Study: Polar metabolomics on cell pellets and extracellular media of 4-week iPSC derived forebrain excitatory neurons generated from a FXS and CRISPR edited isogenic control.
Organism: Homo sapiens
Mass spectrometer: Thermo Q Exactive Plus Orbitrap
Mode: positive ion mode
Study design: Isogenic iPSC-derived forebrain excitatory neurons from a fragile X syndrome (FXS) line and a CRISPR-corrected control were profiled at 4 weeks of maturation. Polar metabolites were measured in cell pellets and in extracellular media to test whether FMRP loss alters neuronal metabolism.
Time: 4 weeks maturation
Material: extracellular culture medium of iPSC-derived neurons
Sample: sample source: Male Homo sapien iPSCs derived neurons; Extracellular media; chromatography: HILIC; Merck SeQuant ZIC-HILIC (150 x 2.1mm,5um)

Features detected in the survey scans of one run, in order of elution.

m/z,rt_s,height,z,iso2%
211.181,99,2.3e5,-,-
306.072,99,4.4e4,-,-
240.181,99,3.9e4,-,-
232.119,99,3.7e4,-,-
89.060,99,3.2e4,-,-
424.363,99,3.1e4,-,-
98.985,99,3.1e4,-,-
176.082,99,2.7e4,-,-
139.050,100,1.2e5,-,-
146.060,100,4.6e4,-,-
237.164,100,4.2e4,-,-
876.799,100,4.0e4,-,-
129.139,100,3.8e4,-,-
445.165,100,3.8e4,-,-
252.025,100,3.0e4,-,-
265.155,101,4.3e4,-,-
129.055,101,3.3e4,-,-
194.154,101,3.3e4,-,-
170.129,103,4.5e4,-,-
167.107,103,3.9e4,-,-
270.316,103,3.7e4,-,-
88.113,104,1.6e5,-,-
160.902,104,4.8e4,-,-
400.887,104,4.1e4,-,-
212.184,104,4.0e4,-,-
332.280,104,3.8e4,-,-
140.959,104,3.7e4,-,-
204.088,106,4.5e4,-,-
207.124,106,4.4e4,-,-
124.112,106,4.2e4,-,-
179.118,106,3.7e4,-,-
235.180,106,3.3e4,-,-
822.752,106,3.2e4,-,-
680.479,106,3.2e4,-,-
107.086,106,3.2e4,-,-
203.184,106,3.1e4,-,-
180.077,106,3.0e4,-,-
185.201,107,1.3e5,-,-
159.157,107,6.4e4,-,-
234.918,107,6.3e4,-,-
123.081,107,3.7e4,-,-
73.085,109,4.2e4,-,-
178.036,109,4.0e4,-,-
229.236,109,3.2e4,-,-
118.087,110,7.8e5,-,-
212.033,110,8.7e4,-,-
297.242,110,4.1e4,-,-
112.095,110,3.6e4,-,-
122.060,110,3.3e4,-,-
122.081,112,1.5e5,-,-
91.095,112,6.0e4,-,-
311.126,113,1.2e5,-,-
257.150,113,4.9e4,-,-
105.074,113,4.7e4,-,-
686.180,116,6.4e5,-,-
760.197,116,5.9e5,1,59
612.163,116,5.5e5,-,-
102.128,116,5.3e5,1,-
687.181,116,4.9e5,1,37
613.163,116,4.0e5,1,-
998.289,116,3.4e5,1,-
308.026,116,2.4e5,-,-
429.089,116,2.2e5,-,-
125.108,116,1.8e5,-,-
299.062,116,1.7e5,-,-
78.023,116,1.6e5,-,-
149.045,116,1.5e5,-,-
382.044,116,1.4e5,-,-
86.248,116,1.3e5,-,-
94.472,116,1.0e5,-,-
86.359,116,7.3e4,-,-
250.038,116,7.1e4,-,-
78.135,116,6.6e4,-,-
171.186,116,5.8e4,-,-
112.087,117,6.8e5,-,-
463.131,117,6.7e5,1,24
355.070,117,6.4e5,1,18
297.082,117,6.3e5,-,-
322.078,117,4.2e5,1,-
480.157,117,3.9e5,1,-
248.059,117,3.8e5,-,-
190.071,117,3.3e5,-,-
114.074,117,3.3e5,-,-
519.139,117,3.2e5,-,-
520.139,117,1.9e5,-,-
474.233,117,1.5e5,-,-
224.063,117,1.4e5,-,-
389.112,117,1.3e5,-,-
115.123,117,1.2e5,-,-
264.090,117,9.2e4,-,-
466.175,119,5.0e5,-,-
834.217,119,3.4e5,-,-
835.219,119,3.0e5,1,40
281.050,119,2.3e5,-,-
908.237,119,1.9e5,-,-
910.238,119,1.6e5,-,-
451.165,119,1.5e5,-,-
494.207,119,1.3e5,-,-
179.126,119,1.3e5,-,-
503.108,119,1.1e5,-,-
225.060,119,1.1e5,-,-
593.158,119,9.8e4,-,-
421.317,120,8.0e5,1,-
318.191,120,4.5e5,-,-
416.228,120,4.1e5,-,-
449.349,120,3.9e5,-,-
415.211,120,3.7e5,-,-
425.135,120,3.5e5,-,-
343.199,120,3.0e5,-,-
449.149,120,2.4e5,-,-
109.102,120,2.0e5,-,-
298.082,120,1.0e5,-,-
369.170,122,8.0e5,1,-
281.102,122,7.5e5,-,-
147.065,122,3.3e5,-,-
332.170,122,2.7e5,-,-
272.222,122,2.7e5,-,-
460.270,122,2.7e5,-,-
129.055,122,2.1e5,-,-
243.183,123,6.6e5,-,-
91.055,123,4.4e5,-,-
283.118,123,2.6e5,-,-
76.022,123,1.2e5,-,-
470.209,125,5.5e5,-,-
97.026,125,5.5e5,-,-
691.252,125,5.3e5,-,-
469.806,125,4.1e5,-,-
368.425,125,3.9e5,-,-
316.212,126,2.3e5,-,-
104.362,127,6.6e5,-,-
195.005,127,4.8e5,-,-
117.785,127,4.2e5,-,-
109.051,127,3.4e5,-,-
104.587,127,2.9e5,-,-
149.000,127,2.8e5,-,-
71.049,129,7.7e5,-,-
469.821,129,4.8e5,-,-
223.154,129,4.5e5,-,-
681.231,129,4.0e5,-,-
441.103,129,2.6e5,-,-
420.202,130,5.4e5,-,-
137.046,130,4.0e5,-,-
135.053,130,1.7e5,-,-
279.093,132,5.5e5,-,-
208.110,132,4.7e5,-,-
401.159,132,3.0e5,-,-
474.328,132,2.5e5,-,-
533.151,132,2.4e5,-,-
111.081,132,1.6e5,-,-
177.088,132,1.5e5,-,-
962.263,133,7.4e5,1,-
248.128,133,5.9e5,-,-
403.176,133,5.9e5,-,-
493.129,133,5.2e5,-,-
386.275,133,3.2e5,-,-
283.058,133,3.0e5,-,-
460.311,133,2.5e5,-,-
123.081,134,5.0e5,-,-
456.129,134,4.4e5,-,-
416.285,134,3.5e5,-,-
169.086,136,1.8e5,-,-
141.091,136,1.3e5,-,-
286.165,136,8.5e4,-,-
458.144,137,5.9e5,1,-
372.259,137,5.1e5,-,-
272.258,137,3.8e5,-,-
230.248,137,3.7e5,-,-
109.102,137,3.2e5,-,-
328.233,137,2.3e5,-,-
271.178,137,2.0e5,-,-
241.155,137,2.0e5,-,-
520.333,137,1.8e5,-,-
445.120,137,1.5e5,-,-
183.102,137,1.5e5,-,-
550.629,137,1.0e5,-,-
150.091,137,9.0e4,-,-
137.096,137,8.1e4,-,-
759.222,139,8.1e5,1,38
360.201,139,6.9e5,1,-
120.081,139,6.1e5,-,-
166.086,139,5.2e5,-,-
358.243,139,4.2e5,-,-
476.306,139,2.3e5,-,-
97.065,139,1.9e5,-,-
402.270,139,1.6e5,-,-
211.181,139,1.4e5,-,-
311.206,139,1.3e5,-,-
161.096,139,1.1e5,-,-
159.157,139,6.3e4,-,-
209.138,140,3.4e5,-,-
432.280,140,3.4e5,-,-
983.240,140,2.7e5,-,-
193.144,140,2.5e5,-,-
906.259,140,2.5e5,-,-
287.139,140,1.5e5,-,-
400.244,140,1.3e5,-,-
183.078,140,8.3e4,-,-
832.240,142,5.1e5,1,73
202.144,142,4.3e5,-,-
240.232,142,3.2e5,-,-
